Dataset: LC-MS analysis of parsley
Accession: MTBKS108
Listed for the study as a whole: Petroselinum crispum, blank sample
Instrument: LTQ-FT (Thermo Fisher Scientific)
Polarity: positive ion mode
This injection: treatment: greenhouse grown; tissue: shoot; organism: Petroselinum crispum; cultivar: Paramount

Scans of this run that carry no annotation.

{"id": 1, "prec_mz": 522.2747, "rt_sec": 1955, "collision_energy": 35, "peak_list": [[162.9173,4],[180.8984,7],[218.9280,18],[221.1321,2],[256.0993,2],[283.1694,13],[307.0231,100],[324.8566,4],[342.6995,3],[345.2088,3],[393.2305,5],[433.0810,21],[451.0916,16],[463.7651,2],[469.0120,81],[504.2815,30]]}

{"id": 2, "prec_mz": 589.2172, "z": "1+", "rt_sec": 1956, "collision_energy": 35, "peak_list": [[230.9717,20],[247.1018,36],[257.2263,22],[326.8359,36],[354.8165,42],[357.1287,51],[368.8164,27],[373.0686,24],[412.9579,35],[427.0811,65],[470.9601,31],[476.3367,53],[497.1397,36],[501.0740,25],[524.7021,32],[525.3504,84],[545.4254,42],[553.1927,37],[554.2125,67],[570.9065,100],[571.6473,45],[572.3559,56]]}

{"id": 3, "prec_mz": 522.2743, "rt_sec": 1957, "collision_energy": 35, "peak_list": [[163.0333,3],[181.0618,6],[218.9829,19],[283.0870,16],[306.9782,100],[342.3477,4],[393.0387,8],[415.0044,3],[433.0065,25],[451.1801,18],[468.5708,20],[469.1804,87],[495.5905,4],[502.7841,2],[504.2623,38]]}

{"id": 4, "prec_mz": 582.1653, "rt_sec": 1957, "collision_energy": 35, "peak_list": [[164.9693,8],[188.9842,22],[207.0812,49],[230.9809,59],[248.9828,91],[284.9580,6],[305.0214,5],[317.1031,8],[323.0451,10],[330.2548,5],[335.1005,10],[346.9494,5],[352.9990,100],[371.0674,11],[388.9324,48],[405.0085,5],[406.1629,15],[406.8842,29],[419.1321,8],[424.8879,7],[442.0764,14],[564.2772,7]]}

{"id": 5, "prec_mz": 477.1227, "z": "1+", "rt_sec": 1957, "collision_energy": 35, "peak_list": [[211.0885,6],[228.9212,37],[279.9659,3],[283.1240,100],[284.1584,59],[297.1916,9],[298.0266,7],[309.1994,13],[315.2158,11],[327.1890,4],[328.2139,4],[329.1007,6],[348.4150,3],[396.0913,3],[401.6609,3],[423.1324,10],[424.1078,6],[428.7755,5],[433.1490,5],[441.3839,15],[459.1316,59],[460.2480,6]]}

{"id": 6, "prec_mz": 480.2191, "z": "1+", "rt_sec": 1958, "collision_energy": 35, "peak_list": [[248.0866,5],[249.2231,7],[319.2280,5],[333.0987,2],[334.1752,5],[377.2336,13],[378.2527,62],[395.3069,36],[396.1610,100],[421.2833,2],[437.2370,34],[463.3248,2]]}

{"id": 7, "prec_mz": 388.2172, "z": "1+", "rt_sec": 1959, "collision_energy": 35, "peak_list": [[209.0347,100],[370.1891,2],[370.9802,2]]}

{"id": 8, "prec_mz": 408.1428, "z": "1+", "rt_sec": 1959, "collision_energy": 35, "peak_list": [[176.0945,5],[247.2052,4],[261.0290,5],[262.0590,11],[263.0854,7],[279.0998,100],[280.1575,55],[365.1935,5],[373.1777,3],[391.2327,63]]}

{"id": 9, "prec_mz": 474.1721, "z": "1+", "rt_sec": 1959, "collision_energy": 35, "peak_list": [[327.1361,100],[345.0305,23],[456.1255,16]]}

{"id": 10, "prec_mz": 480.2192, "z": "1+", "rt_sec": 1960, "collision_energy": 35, "peak_list": [[248.1790,3],[249.1319,7],[319.2157,7],[333.1389,2],[334.1802,6],[378.2781,56],[395.2933,32],[396.2276,100],[421.1999,4],[437.2746,29],[463.1863,3]]}

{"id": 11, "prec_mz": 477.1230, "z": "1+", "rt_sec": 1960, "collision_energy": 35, "peak_list": [[177.0698,5],[269.3340,5],[283.2428,100],[284.1298,11],[297.1699,37],[298.2202,14],[312.3389,8],[328.1497,6],[329.2795,5],[335.3517,4],[347.2091,7],[371.1369,5],[372.0620,4],[374.0150,7],[414.2334,5],[415.0085,4],[419.2655,23],[423.1765,12],[433.2577,13],[440.8560,5],[459.2660,24],[460.2175,5]]}

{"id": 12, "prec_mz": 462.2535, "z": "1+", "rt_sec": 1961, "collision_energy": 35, "peak_list": [[283.1636,100],[444.8951,5]]}

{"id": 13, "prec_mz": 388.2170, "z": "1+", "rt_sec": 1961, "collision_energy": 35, "peak_list": [[209.0593,100]]}

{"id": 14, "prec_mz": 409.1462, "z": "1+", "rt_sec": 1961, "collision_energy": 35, "peak_list": [[176.0873,4],[261.0335,4],[261.9755,7],[279.0909,100],[280.1885,8],[391.1811,7]]}

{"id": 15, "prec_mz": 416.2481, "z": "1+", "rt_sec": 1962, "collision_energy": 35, "peak_list": [[133.0683,3],[209.0471,100]]}

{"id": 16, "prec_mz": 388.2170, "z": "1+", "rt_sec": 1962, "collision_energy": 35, "peak_list": [[209.0738,74],[210.0519,100],[333.0527,14],[345.0746,14],[357.0158,5],[371.3176,11],[372.0278,5]]}

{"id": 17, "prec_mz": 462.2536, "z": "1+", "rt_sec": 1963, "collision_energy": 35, "peak_list": [[283.1365,100],[444.8741,5]]}

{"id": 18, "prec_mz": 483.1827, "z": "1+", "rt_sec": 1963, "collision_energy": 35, "peak_list": [[249.1465,4],[261.8884,8],[280.1421,10],[291.3289,3],[293.3384,3],[320.9298,54],[333.3202,4],[377.3475,8],[378.2555,12],[379.3352,60],[380.1678,15],[395.0307,7],[397.3330,100],[398.2644,18],[438.6788,9],[439.3429,16],[446.9266,15],[448.8768,3],[464.2763,37],[465.1331,34],[466.2764,5],[473.7253,4]]}

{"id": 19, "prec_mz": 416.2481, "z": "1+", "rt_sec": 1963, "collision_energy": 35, "peak_list": [[209.0337,100]]}

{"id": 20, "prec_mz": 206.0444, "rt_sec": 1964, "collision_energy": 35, "peak_list": [[187.9509,100]]}

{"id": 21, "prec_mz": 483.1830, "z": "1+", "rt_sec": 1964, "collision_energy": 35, "peak_list": [[249.2532,6],[280.0891,5],[319.1319,4],[320.2553,26],[321.1391,25],[335.1837,4],[366.3474,3],[378.7562,23],[379.3955,28],[380.3223,10],[395.1096,11],[397.2118,100],[398.0311,27],[405.0264,3],[416.3589,3],[421.2582,3],[436.9348,3],[438.1992,11],[439.2738,18],[464.1118,20],[465.1875,23],[466.3725,3]]}

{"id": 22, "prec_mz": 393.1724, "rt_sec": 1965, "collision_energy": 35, "peak_list": [[231.0617,100],[232.0895,4],[245.0730,22],[246.1141,17],[263.0594,5],[264.1217,4]]}

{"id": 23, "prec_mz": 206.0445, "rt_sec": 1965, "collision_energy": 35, "peak_list": [[160.0601,2],[187.9352,100]]}

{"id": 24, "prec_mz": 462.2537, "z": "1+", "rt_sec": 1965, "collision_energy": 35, "peak_list": [[283.1364,50],[284.1498,100],[301.1526,7],[445.1237,8],[445.9633,7]]}

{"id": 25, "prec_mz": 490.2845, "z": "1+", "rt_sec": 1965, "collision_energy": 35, "peak_list": [[176.9633,3],[283.1848,100],[326.1233,4],[344.1601,7],[361.1528,3],[472.1935,5]]}

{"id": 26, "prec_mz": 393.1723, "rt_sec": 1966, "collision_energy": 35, "peak_list": [[231.0807,100],[232.2054,2],[245.0879,35],[246.0697,16],[263.0225,10],[264.0624,2]]}

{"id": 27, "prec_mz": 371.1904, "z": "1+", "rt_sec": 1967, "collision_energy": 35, "peak_list": [[167.0765,5],[171.1604,5],[179.0653,18],[191.1698,12],[203.0673,58],[207.8192,8],[209.1761,56],[216.9082,5],[236.9735,6],[293.2184,11],[310.6906,15],[312.0839,9],[313.0735,14],[325.2109,16],[326.3481,12],[335.6964,21],[341.2979,18],[343.1216,24],[344.0872,8],[353.1469,100],[355.2577,13],[362.6602,7]]}

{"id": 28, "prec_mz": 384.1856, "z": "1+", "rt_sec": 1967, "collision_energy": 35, "peak_list": [[127.1283,3],[195.0683,5],[213.1476,17],[228.9778,8],[231.1281,39],[268.2681,2],[284.0330,3],[315.3362,2],[320.2801,6],[328.1456,5],[332.3197,15],[332.9893,49],[337.8200,3],[350.7705,100],[353.2697,4],[362.2935,3],[367.0896,2],[368.2643,34],[369.1954,13],[371.2884,3],[377.2582,3]]}

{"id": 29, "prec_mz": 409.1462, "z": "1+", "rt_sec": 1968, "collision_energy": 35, "peak_list": [[179.0833,3],[185.1976,5],[245.1199,11],[247.1441,17],[262.8616,6],[264.2060,3],[271.2315,4],[280.2065,28],[281.2025,100],[305.2558,4],[320.3640,4],[330.1432,3],[334.2645,3],[340.1409,5],[347.3634,3],[364.0101,12],[365.0525,3],[366.1183,40],[392.2898,74]]}

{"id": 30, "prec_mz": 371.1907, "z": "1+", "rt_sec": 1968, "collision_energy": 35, "peak_list": [[133.0918,11],[161.0806,5],[175.0537,6],[180.9615,4],[190.9564,16],[199.0266,5],[202.9406,100],[219.0409,14],[230.1237,11],[252.0086,20],[256.8706,12],[259.0085,7],[281.0648,6],[297.1330,5],[313.2498,12],[325.3059,5],[327.2882,16],[335.1718,11],[343.1477,17],[353.1935,78]]}

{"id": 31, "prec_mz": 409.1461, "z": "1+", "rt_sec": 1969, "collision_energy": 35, "peak_list": [[129.8644,4],[192.1749,5],[235.2347,4],[247.1125,31],[247.9190,13],[263.2386,7],[264.2858,8],[276.2173,3],[280.2849,21],[281.1033,100],[289.2557,3],[292.0131,8],[306.3379,8],[308.0636,6],[311.2442,4],[324.1414,3],[339.3236,4],[350.0578,17],[366.0731,87],[391.2360,38],[392.1884,85],[393.2827,5]]}

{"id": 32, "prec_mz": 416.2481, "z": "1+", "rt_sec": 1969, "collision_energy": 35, "peak_list": [[132.8837,4],[133.9949,2],[209.0609,100],[210.0712,81],[371.0227,2],[399.1221,3]]}

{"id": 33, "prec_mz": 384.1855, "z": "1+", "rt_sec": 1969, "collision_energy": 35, "peak_list": [[120.9772,32],[174.1118,3],[205.0487,9],[208.0335,3],[213.1048,41],[218.8264,4],[229.0479,14],[230.9489,100],[266.1501,10],[304.6669,3],[308.0341,6],[310.8506,3],[324.3374,6],[326.1981,9],[328.1381,20],[329.1557,4],[333.1375,81],[340.4213,22],[351.1667,50],[368.2994,24],[369.0641,8],[376.7635,12]]}

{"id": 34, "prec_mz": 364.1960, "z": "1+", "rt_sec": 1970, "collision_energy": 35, "peak_list": [[184.8640,4],[203.1190,6],[214.9820,6],[234.1706,3],[268.0750,9],[287.1353,19],[308.1548,4],[308.9956,4],[315.3733,7],[329.2188,4],[338.3354,7],[347.1134,100],[355.7279,25]]}

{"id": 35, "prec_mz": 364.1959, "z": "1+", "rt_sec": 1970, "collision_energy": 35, "peak_list": [[156.1703,2],[185.0437,4],[186.2077,3],[189.0993,6],[232.2307,7],[267.3057,2],[270.0795,3],[274.1713,6],[307.1238,3],[308.0496,3],[319.2036,3],[321.0524,2],[332.8327,7],[336.7557,6],[337.3596,5],[347.2061,100],[348.3993,3],[356.4192,10]]}

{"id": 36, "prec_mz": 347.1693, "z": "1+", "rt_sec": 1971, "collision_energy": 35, "peak_list": [[109.0670,8],[126.9997,9],[139.1065,21],[151.0054,7],[157.0373,8],[167.0413,10],[172.9408,6],[185.1169,50],[187.1480,4],[191.0295,7],[233.1492,7],[266.0800,12],[267.7745,4],[271.0848,5],[285.1294,9],[287.1501,37],[293.2434,9],[303.0883,7],[311.0427,43],[315.1060,12],[329.2571,100],[337.8382,4]]}

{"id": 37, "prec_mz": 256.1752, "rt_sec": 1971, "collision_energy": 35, "peak_list": [[87.9167,14],[122.0314,10],[129.9795,27],[134.0615,17],[166.1286,10],[178.0387,6],[181.0085,10],[183.9599,6],[185.1491,6],[189.9029,10],[194.2027,8],[196.9245,9],[202.0256,6],[210.0629,50],[212.0020,24],[212.9831,7],[215.0006,20],[220.1426,22],[228.2061,64],[238.1520,100],[239.1826,10],[253.7963,12]]}

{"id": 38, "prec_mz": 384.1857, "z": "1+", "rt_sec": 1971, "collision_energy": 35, "peak_list": [[137.1186,8],[175.0216,4],[188.8442,5],[205.1947,4],[209.0061,7],[215.0574,4],[245.1586,4],[252.1343,13],[259.2137,5],[268.8136,14],[275.1291,5],[283.0259,3],[294.7946,7],[300.7647,8],[319.1122,4],[322.9645,5],[325.0273,42],[341.2684,14],[343.0248,8],[357.3857,27],[367.0919,100],[375.4478,9]]}

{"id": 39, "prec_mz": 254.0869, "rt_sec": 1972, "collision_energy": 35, "peak_list": [[146.0234,5],[147.9347,2],[151.9991,3],[161.8070,2],[175.9014,9],[188.1475,2],[190.0825,4],[206.1045,4],[208.0918,13],[210.1361,17],[219.0678,100],[224.1740,4],[226.0417,2],[236.1754,22]]}

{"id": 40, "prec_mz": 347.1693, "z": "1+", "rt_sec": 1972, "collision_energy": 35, "peak_list": [[121.0880,6],[127.0144,10],[139.0293,21],[156.8876,11],[167.1232,21],[179.0721,4],[184.9275,50],[187.0797,4],[191.0240,6],[202.9698,6],[215.0015,5],[232.9997,6],[266.1533,4],[287.2013,34],[288.2719,4],[289.2424,7],[293.1106,6],[301.1238,16],[302.9420,4],[311.0757,42],[315.0282,5],[329.1843,100]]}

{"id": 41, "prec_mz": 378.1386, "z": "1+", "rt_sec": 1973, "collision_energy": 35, "peak_list": [[147.9604,4],[158.1261,4],[204.9900,14],[215.1750,9],[230.1352,6],[231.0817,25],[243.8760,4],[248.0550,4],[249.2758,13],[253.0035,5],[267.0841,6],[273.0424,4],[275.7655,7],[292.0364,9],[319.2140,4],[319.9420,6],[323.1106,20],[332.3328,24],[333.2869,29],[334.2365,100],[360.3531,7],[361.2789,25]]}

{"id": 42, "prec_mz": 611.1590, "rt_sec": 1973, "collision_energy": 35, "peak_list": [[287.0682,100],[593.1207,4]]}

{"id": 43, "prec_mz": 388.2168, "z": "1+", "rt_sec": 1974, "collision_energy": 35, "peak_list": [[141.9781,5],[149.1345,2],[209.0825,77],[210.0695,42],[211.1321,100],[228.0941,9],[229.9000,4],[254.0266,3],[261.2780,2],[275.1453,5],[316.2997,5],[334.2543,6],[347.1171,3],[352.1867,3],[372.0338,14],[373.0559,3]]}

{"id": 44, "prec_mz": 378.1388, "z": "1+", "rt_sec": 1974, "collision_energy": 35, "peak_list": [[113.1157,3],[131.9795,6],[185.0386,4],[205.1281,8],[216.0996,6],[231.1146,32],[231.9859,2],[244.0981,2],[248.2114,13],[249.2932,21],[257.9965,5],[275.9928,6],[288.0667,6],[296.7824,6],[301.7959,7],[306.1274,5],[318.0744,3],[324.3304,6],[334.3084,100],[335.2271,10],[357.6910,5],[360.2318,36]]}

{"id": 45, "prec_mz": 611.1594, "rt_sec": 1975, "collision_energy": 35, "peak_list": [[287.0262,100]]}

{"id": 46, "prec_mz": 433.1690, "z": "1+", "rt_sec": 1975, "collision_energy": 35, "peak_list": [[187.0573,10],[209.1508,44],[210.1692,23],[229.1189,10],[244.9210,9],[269.8329,10],[271.0785,65],[286.0369,33],[295.1142,14],[328.1730,11],[339.2912,10],[379.1438,10],[387.1781,27],[389.3422,11],[397.4309,11],[401.2819,12],[405.3137,22],[414.1444,32],[415.1488,100],[416.0878,10],[417.2044,13],[424.3890,12]]}

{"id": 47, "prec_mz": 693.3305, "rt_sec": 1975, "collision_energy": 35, "peak_list": [[347.2793,14],[406.3178,34],[437.1603,16],[457.2964,13],[492.8870,17],[495.1899,14],[511.1696,14],[513.3521,11],[531.3943,48],[532.3514,23],[544.2726,12],[546.1237,32],[549.2581,12],[555.1406,15],[558.1707,54],[560.4548,14],[564.1467,12],[572.2587,21],[622.3970,10],[648.9106,22],[671.3822,22],[675.5167,100]]}

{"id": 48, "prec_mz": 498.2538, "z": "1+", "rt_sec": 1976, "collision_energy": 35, "peak_list": [[209.0498,26],[226.8554,8],[260.0294,7],[272.2142,18],[280.1764,10],[281.0765,11],[294.9625,18],[320.3055,40],[328.1544,14],[335.2172,78],[336.2167,100],[349.1983,9],[351.1089,9],[362.3621,13],[366.2577,9],[410.9030,8],[440.2726,21],[455.1992,13],[463.1595,7],[480.1890,60],[481.4424,9],[489.4969,13]]}

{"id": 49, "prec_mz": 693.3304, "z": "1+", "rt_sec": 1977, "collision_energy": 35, "peak_list": [[219.8923,48],[298.2605,44],[366.2570,71],[386.9620,28],[425.0936,24],[491.9374,24],[499.5168,24],[517.4024,35],[537.0427,43],[546.4373,45],[549.2712,26],[558.4830,44],[561.7661,70],[564.0439,100],[585.3722,32],[603.5797,40],[612.9951,32],[633.0638,59],[646.6689,30],[649.3784,44],[675.0737,36],[676.3072,50]]}

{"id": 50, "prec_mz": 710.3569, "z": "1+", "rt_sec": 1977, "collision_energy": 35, "peak_list": [[334.9568,37],[342.1360,25],[401.1180,18],[405.9787,16],[408.1313,19],[422.1025,18],[451.4453,14],[464.4947,18],[505.0829,65],[506.0522,25],[507.2111,15],[530.2291,17],[533.2413,17],[559.8668,17],[581.1314,19],[617.5539,16],[621.5774,20],[625.0302,18],[643.7457,17],[677.9911,22],[691.4495,17],[692.4377,100]]}

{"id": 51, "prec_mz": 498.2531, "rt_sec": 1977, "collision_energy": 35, "peak_list": [[209.1777,16],[250.9579,4],[295.0448,5],[320.2846,34],[322.2529,7],[335.1874,50],[336.1809,100],[337.0829,35],[367.9925,4],[377.4203,4],[400.0117,8],[423.1640,11],[438.1692,10],[439.3989,4],[440.1586,3],[450.0334,12],[455.4165,16],[462.2235,6],[467.8810,11],[480.1064,29],[481.0616,6],[489.0009,22]]}

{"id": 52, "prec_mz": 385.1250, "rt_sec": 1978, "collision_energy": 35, "peak_list": [[147.0059,6],[169.0380,6],[186.0939,16],[187.0360,4],[223.0979,20],[236.9498,3],[253.1295,3],[265.1701,4],[278.9718,3],[283.1564,9],[289.0846,12],[303.2245,8],[307.7819,4],[309.1115,14],[314.3827,8],[321.1825,6],[336.8891,13],[341.3812,21],[347.2623,5],[352.2834,6],[356.9299,7],[367.0399,100]]}

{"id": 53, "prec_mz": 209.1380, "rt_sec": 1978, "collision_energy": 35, "peak_list": [[88.9278,26],[102.9069,100],[121.0101,6],[132.9805,48],[147.0642,26],[165.0592,11],[177.0196,18],[190.9647,5]]}

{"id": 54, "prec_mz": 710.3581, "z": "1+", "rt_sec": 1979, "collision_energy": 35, "peak_list": [[334.1556,22],[339.9673,8],[366.3768,10],[384.0911,7],[420.3834,9],[449.3457,7],[472.2573,12],[479.4966,19],[508.3405,23],[516.0961,25],[530.0820,38],[544.0670,34],[548.6172,15],[572.0240,21],[578.2050,10],[581.2734,20],[638.3837,18],[662.2819,19],[674.4521,9],[680.0007,26],[692.5626,100],[693.3539,24]]}

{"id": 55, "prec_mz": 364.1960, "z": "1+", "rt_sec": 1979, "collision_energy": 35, "peak_list": [[130.0028,18],[191.0455,18],[205.0110,47],[219.0903,90],[233.7455,73],[241.0869,33],[245.9711,33],[279.1193,42],[285.2104,96],[293.9800,38],[295.2495,20],[308.2700,42],[320.1371,48],[330.4074,55],[335.9443,38],[348.1484,100]]}

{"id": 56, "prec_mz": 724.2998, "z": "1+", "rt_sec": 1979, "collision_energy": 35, "peak_list": [[231.1899,40],[271.2177,16],[358.8318,24],[364.3936,21],[376.1775,76],[377.3062,27],[394.1009,46],[394.7545,17],[399.9963,52],[404.1740,34],[440.0358,58],[444.2135,17],[476.4330,27],[508.5125,29],[513.2141,37],[548.0730,54],[573.9249,19],[575.4702,21],[577.2399,26],[592.3025,35],[688.2498,66],[706.3055,100]]}

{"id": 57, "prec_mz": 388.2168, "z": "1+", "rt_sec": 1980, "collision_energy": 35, "peak_list": [[205.2204,3],[209.0419,88],[210.1156,67],[211.1425,100],[372.2137,10],[373.0255,7]]}

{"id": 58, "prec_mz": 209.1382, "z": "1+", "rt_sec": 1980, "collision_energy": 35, "peak_list": [[88.9147,24],[102.9618,100],[120.9987,5],[133.0471,40],[147.0181,25],[165.0253,10],[176.9694,16],[191.1267,2]]}

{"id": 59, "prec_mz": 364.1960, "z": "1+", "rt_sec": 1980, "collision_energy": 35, "peak_list": [[138.9954,17],[169.1306,25],[181.1963,14],[186.9690,21],[193.0282,30],[203.0825,18],[204.7961,15],[233.1947,29],[242.9596,31],[248.2734,14],[274.1083,64],[285.2431,41],[294.1126,24],[306.0157,13],[308.0280,28],[312.1008,49],[319.2328,12],[330.3387,72],[333.0936,39],[348.1206,100],[348.8159,21]]}

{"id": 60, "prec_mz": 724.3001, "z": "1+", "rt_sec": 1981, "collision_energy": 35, "peak_list": [[247.9865,24],[361.3021,36],[376.2314,39],[378.1949,41],[398.8198,19],[442.2004,24],[474.5583,18],[480.3657,23],[499.3251,40],[543.9825,71],[545.9488,17],[562.3997,38],[574.0229,28],[578.0558,21],[585.2157,18],[587.3392,17],[595.1974,38],[626.5030,16],[635.3839,31],[663.3275,26],[705.2310,25],[706.1457,100]]}

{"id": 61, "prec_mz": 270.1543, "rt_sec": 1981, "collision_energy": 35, "peak_list": [[95.0776,4],[145.0423,8],[152.9474,100],[168.9877,4],[170.9976,3],[173.1282,10],[198.9263,3],[201.1177,8],[202.9291,12],[210.1472,4],[211.2641,13],[224.0510,7],[225.0948,14],[227.1082,5],[229.1610,31],[239.2186,3],[242.2845,3],[243.1339,12],[247.2701,10],[252.1175,25],[253.2163,19],[254.2199,5]]}

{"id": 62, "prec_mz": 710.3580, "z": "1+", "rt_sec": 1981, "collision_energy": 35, "peak_list": [[215.0840,20],[269.9761,7],[287.8499,7],[301.1560,51],[311.0771,8],[359.2591,9],[417.2219,43],[449.9825,8],[495.2643,9],[497.3282,15],[509.3642,12],[522.2019,8],[548.0419,23],[549.1505,69],[557.3398,12],[579.4012,49],[593.1577,7],[596.5008,11],[639.4722,13],[663.2062,17],[664.7621,9],[693.2181,100]]}

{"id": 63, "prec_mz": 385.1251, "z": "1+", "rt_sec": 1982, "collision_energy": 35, "peak_list": [[223.0909,10],[231.1177,4],[261.0705,6],[282.9838,21],[287.1028,13],[289.1169,21],[299.0400,5],[301.0137,4],[308.9368,15],[310.6617,9],[313.0450,5],[319.8484,5],[321.0862,6],[325.3934,9],[327.2005,7],[335.0236,4],[337.2649,22],[349.2472,7],[357.0600,5],[359.2114,4],[367.1064,100],[368.0166,12]]}
